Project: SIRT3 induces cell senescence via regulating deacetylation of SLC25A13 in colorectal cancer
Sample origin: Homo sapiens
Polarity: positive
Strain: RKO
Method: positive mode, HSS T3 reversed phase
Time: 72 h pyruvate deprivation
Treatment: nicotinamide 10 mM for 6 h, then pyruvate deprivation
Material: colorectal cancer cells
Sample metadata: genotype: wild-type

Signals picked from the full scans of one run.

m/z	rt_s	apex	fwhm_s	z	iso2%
230.112	132	5.3e5	10	-	-
112.050	133	3.7e6	10	1	-
79.022	133	2.7e6	17	-	-
143.033	133	2.5e6	4	-	-
476.090	133	2.5e6	8	1	-
459.138	133	9.8e5	10	1	-
128.042	133	9.0e5	269	-	-
155.106	133	4.6e5	5	-	-
147.064	133	3.6e5	26	-	-
81.070	134	5.0e6	50	-	-
244.092	134	2.5e6	8	1	-
124.039	134	1.9e6	5	-	-
215.015	134	1.4e6	17	-	-
498.072	134	1.0e6	9	-	-
131.033	134	6.7e5	88	-	-
266.073	134	4.6e5	7	-	-
210.059	134	4.5e5	19	-	-
417.122	134	3.8e5	4	-	-
268.083	134	3.5e5	24	-	-
229.961	135	6.3e5	8	-	-
105.070	135	4.8e5	55	-	-
141.090	135	4.7e5	49	-	-
297.081	135	4.6e5	14	-	-
96.841	135	3.8e5	5	-	-
172.039	136	3.7e6	22	1	-
151.057	136	1.8e6	11	-	-
128.107	136	6.9e5	123	-	-
127.075	136	4.9e5	56	-	-
134.031	136	4.0e5	12	-	-
217.129	136	3.6e5	5	-	-
143.033	137	3.1e6	17	-	-
474.092	137	2.8e6	7	1	-
87.026	137	1.9e6	12	-	-
96.008	137	1.5e6	12	-	-
255.230	137	1.2e6	388	-	-
138.054	137	1.1e6	9	-	-
123.044	137	9.4e5	58	-	-
114.031	137	7.7e5	13	-	-
177.955	137	5.0e5	8	-	-
169.096	137	4.0e5	22	-	-
172.976	137	3.8e5	16	-	-
149.026	138	1.2e6	31	-	-
119.085	138	6.2e5	48	-	-
95.024	138	5.8e5	10	-	-
85.011	138	5.6e5	15	-	-
212.958	138	5.3e5	11	-	-
295.058	138	4.5e5	6	-	-
90.055	139	3.8e6	12	-	-
211.068	139	1.7e6	5	-	-
100.039	139	1.4e6	107	-	-
189.086	139	8.5e5	7	-	-
671.057	139	6.7e5	7	-	-
158.117	139	6.5e5	10	-	-
591.091	139	3.4e5	11	-	-
115.050	139	1.9e6	60	-	-
138.054	139	1.1e6	8	-	-
649.075	139	7.5e5	6	-	-
286.138	139	4.3e5	8	-	-
423.958	139	3.9e5	6	-	-
97.028	140	2.6e6	19	-	-
247.091	140	2.1e6	7	-	-
269.073	140	1.7e6	8	-	-
632.123	140	7.1e5	10	-	-
348.138	140	7.0e5	7	-	-
369.005	140	5.9e5	9	-	-
225.130	140	5.0e5	27	-	-
290.133	141	2.6e6	17	1	-
250.127	141	1.6e6	13	-	-
107.049	141	1.2e6	70	-	-
137.070	141	1.0e6	28	-	-
454.083	141	6.7e5	7	-	-
373.103	141	5.6e5	19	-	-
146.026	141	4.0e5	15	-	-
166.049	141	3.5e5	11	-	-
148.039	142	5.5e5	35	-	-
418.106	142	4.5e5	17	-	-
179.044	143	1.1e6	9	-	-
113.059	143	6.5e5	11	-	-
484.274	143	3.7e5	13	-	-
152.031	144	5.1e6	9	1	-
209.055	144	3.7e6	10	-	-
124.039	144	2.4e6	11	1	-
99.044	144	2.3e6	19	-	-
259.091	144	1.9e6	8	-	-
343.992	144	6.3e5	9	-	-
283.031	144	4.7e5	10	-	-
229.973	144	4.3e5	10	-	-
227.065	144	3.5e5	10	-	-
136.061	145	3.3e6	7	-	-
88.076	145	2.3e6	80	-	-
155.044	145	1.8e6	10	-	-
206.101	145	1.8e6	20	-	-
242.641	145	7.4e5	12	-	-
232.117	145	5.4e5	12	-	-
246.976	145	4.4e5	9	-	-
428.034	145	1.4e6	16	-	-
129.054	145	1.1e6	4	-	-
130.086	146	1.8e6	345	-	-
615.150	146	7.8e5	6	-	-
124.075	146	3.8e5	71	-	-
